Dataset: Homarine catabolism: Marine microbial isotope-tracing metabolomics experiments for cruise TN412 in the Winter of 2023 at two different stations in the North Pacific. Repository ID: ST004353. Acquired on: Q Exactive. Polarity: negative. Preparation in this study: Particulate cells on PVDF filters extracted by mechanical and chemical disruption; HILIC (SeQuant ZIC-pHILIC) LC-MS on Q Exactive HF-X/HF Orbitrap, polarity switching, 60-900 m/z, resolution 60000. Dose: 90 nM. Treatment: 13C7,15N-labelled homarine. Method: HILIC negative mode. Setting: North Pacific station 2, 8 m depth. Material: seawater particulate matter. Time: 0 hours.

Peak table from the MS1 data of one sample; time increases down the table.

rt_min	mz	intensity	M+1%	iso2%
19.58	167.057	4.2e4	-	-
19.60	134.981	1.5e5	-	-
19.63	140.046	1.4e5	-	-
19.63	108.044	4.7e4	-	-
19.63	148.062	4.5e4	-	-
19.63	176.057	4.4e4	-	-
19.65	76.987	3.7e5	-	-
19.65	149.046	2.2e5	-	-
19.65	123.030	4.9e4	-	-
19.65	119.035	4.9e4	-	-
19.65	168.041	4.6e4	-	-
19.65	125.071	4.5e4	-	-
19.65	182.056	4.0e4	-	-
19.65	115.050	4.0e4	-	-
19.66	61.017	3.8e5	-	-
19.68	190.062	4.7e4	-	-
19.69	265.910	5.1e4	-	-
19.69	322.919	4.7e4	-	-
19.71	217.073	4.0e4	-	-
19.72	61.004	5.4e4	-	-
19.72	155.036	4.8e4	-	-
19.72	185.046	4.2e4	-	-
19.74	174.940	4.3e4	-	-
19.74	192.077	4.0e4	-	-
19.76	243.100	5.0e4	-	-
19.76	116.034	5.0e4	-	-
19.76	176.082	4.5e4	-	-
19.77	132.019	6.0e4	-	-
19.79	85.003	4.5e4	-	-
19.79	98.966	3.8e4	-	-
19.80	61.001	3.6e5	-	-
19.80	211.912	6.2e4	-	-
19.80	149.035	5.0e4	-	-
19.80	177.041	4.9e4	-	-
19.80	199.073	4.9e4	-	-
19.80	153.030	4.7e4	-	-
19.80	96.019	4.4e4	-	-
19.82	134.071	1.2e5	-	-
19.82	185.083	6.9e4	-	-
19.82	207.088	4.8e4	-	-
19.82	78.918	4.8e4	-	-
19.82	132.039	4.6e4	-	-
19.82	123.067	4.2e4	-	-
19.82	69.016	4.1e4	-	-
19.82	103.029	4.0e4	-	-
19.82	203.057	4.0e4	-	-
19.83	93.045	6.4e4	-	-
19.83	318.858	5.9e4	-	-
19.83	96.044	5.8e4	-	-
19.83	149.054	5.8e4	-	-
19.83	178.915	5.0e4	-	-
19.83	181.073	3.9e4	-	-
19.83	168.077	3.9e4	-	-
19.85	61.036	7.0e4	-	-
19.85	61.004	5.5e4	-	-
19.88	214.080	1.4e5	-	-
19.90	246.930	4.3e4	-	-
19.90	208.950	4.2e4	-	-
19.91	61.027	7.9e4	-	-
19.94	135.038	4.6e4	-	-
19.94	192.077	4.2e4	-	-
19.94	239.105	3.9e4	-	-
19.94	211.073	3.8e4	-	-
19.96	272.924	6.7e4	-	-
19.96	249.970	4.5e4	-	-
19.96	71.013	3.9e4	-	-
20.00	172.976	1.5e5	-	-
20.00	132.031	3.8e4	-	-
20.02	121.059	4.8e4	-	-
20.04	188.094	4.7e4	-	-
20.04	211.946	4.2e4	-	-
20.04	112.051	4.2e4	-	-
20.04	243.100	4.0e4	-	-
20.05	245.914	4.7e4	-	-
20.08	257.921	6.1e4	-	-
20.08	61.005	5.9e4	-	-
20.08	230.967	4.6e4	-	-
20.11	216.089	1.0e5	-	-
20.11	93.028	5.4e4	-	-
20.11	190.062	4.1e4	-	-
20.11	199.073	3.9e4	-	-
20.13	156.041	5.4e4	-	-
20.13	265.911	4.3e4	-	-
20.14	94.963	4.0e4	-	-
20.16	127.014	3.9e4	-	-
20.17	150.959	4.3e4	-	-
20.17	132.039	4.2e4	-	-
20.19	135.030	9.2e4	-	-
20.22	94.040	6.6e4	-	-
20.22	168.077	4.7e4	-	-
20.22	137.071	4.0e4	-	-
20.24	214.081	1.3e5	-	-
20.24	148.062	6.8e4	-	-
20.24	116.034	4.3e4	-	-
20.25	61.017	2.8e5	-	-
20.25	117.020	1.2e5	-	-
20.25	176.082	6.4e4	-	-
20.25	217.073	6.1e4	-	-
20.25	243.100	4.7e4	-	-
20.25	255.100	4.0e4	-	-
20.25	189.041	4.0e4	-	-
20.27	168.041	5.3e4	-	-
20.27	241.084	4.6e4	-	-
20.27	98.966	3.9e4	-	-
20.28	144.056	1.6e5	-	-
20.28	169.051	6.5e4	-	-
20.28	188.954	6.4e4	-	-
20.28	229.084	5.0e4	-	-
20.28	203.928	5.0e4	-	-
20.28	173.977	4.8e4	-	-
20.30	118.004	4.7e4	-	-
20.31	185.046	5.1e4	-	-
20.33	111.936	4.7e4	-	-
20.33	92.013	4.1e4	-	-
20.33	242.105	3.8e4	-	-
20.36	101.035	5.9e4	-	-
20.36	96.032	4.5e4	-	-
20.38	61.027	7.0e4	-	-
20.38	126.019	5.3e4	-	-
20.38	119.048	4.3e4	-	-
20.38	237.089	3.9e4	-	-
20.39	123.038	5.6e4	-	-
20.39	136.014	4.0e4	-	-
20.41	134.981	1.5e5	-	-
20.41	200.094	7.0e4	-	-
20.41	257.921	5.0e4	-	-
20.41	215.010	4.4e4	-	-
20.41	112.051	3.9e4	-	-
20.42	107.043	3.9e5	15	5
20.42	171.067	3.5e5	-	-
20.42	172.062	1.8e5	-	-
20.42	190.073	1.2e5	-	-
20.42	94.040	8.7e4	-	-
20.42	210.078	8.4e4	-	-
20.42	61.036	6.7e4	-	-
20.42	190.062	6.4e4	-	-
20.42	225.089	6.4e4	-	-
20.42	167.057	5.9e4	-	-
20.42	182.057	5.7e4	-	-
20.42	164.065	5.1e4	-	-
20.42	139.062	4.8e4	-	-
20.42	212.132	4.0e4	-	-
20.44	61.004	6.7e4	-	-
20.45	220.084	4.4e4	-	-
20.45	125.071	4.0e4	-	-
20.49	245.914	5.9e4	-	-
20.49	89.023	5.0e4	-	-
20.50	214.081	1.4e5	-	-
20.52	140.965	2.0e5	-	-
20.52	141.066	4.0e4	-	-
20.52	149.962	4.0e4	-	-
20.52	129.055	3.8e4	-	-
20.53	78.918	5.5e4	-	-
20.53	246.930	4.5e4	-	-
20.53	153.030	4.1e4	-	-
20.55	322.919	4.7e4	-	-
20.56	76.990	2.8e5	-	-
20.56	280.906	4.8e4	-	-
20.56	211.912	4.7e4	-	-
20.56	212.236	4.2e4	-	-
20.58	138.066	2.5e5	-	-
20.58	110.043	1.3e5	-	-
20.58	66.017	5.2e4	-	-
20.58	144.019	4.7e4	-	-
20.59	112.998	4.1e4	-	-
20.61	174.940	4.8e4	-	-
20.61	188.094	3.9e4	-	-
20.67	61.002	1.5e5	-	-
20.67	274.909	4.5e4	-	-
20.67	95.979	4.2e4	-	-
20.73	208.950	4.4e4	-	-
20.75	117.928	4.6e4	-	-
20.75	167.057	4.0e4	-	-
20.77	215.094	4.4e4	-	-
20.78	61.017	1.9e5	-	-
20.78	165.041	6.5e4	-	-
20.80	61.027	7.4e4	-	-
20.80	176.057	6.9e4	-	-
20.80	147.056	6.6e4	-	-
20.80	127.014	5.6e4	-	-
20.80	242.105	3.8e4	-	-
20.81	61.996	3.7e5	-	-
20.81	207.088	4.9e4	-	-
20.81	212.017	4.0e4	-	-
20.86	217.073	5.0e4	-	-
20.86	139.062	4.1e4	-	-
20.89	61.007	4.8e4	-	-
20.89	249.970	4.0e4	-	-
20.91	61.027	6.5e4	-	-
20.91	230.105	5.6e4	-	-
20.91	83.032	4.8e4	-	-
20.91	226.073	4.6e4	-	-
20.91	192.077	4.2e4	-	-
20.92	61.017	2.7e5	-	-
20.92	108.039	9.0e4	-	-
20.92	123.030	6.5e4	-	-
20.92	168.041	5.5e4	-	-
20.92	243.100	4.5e4	-	-
20.92	125.071	4.5e4	-	-
20.92	82.048	4.0e4	-	-
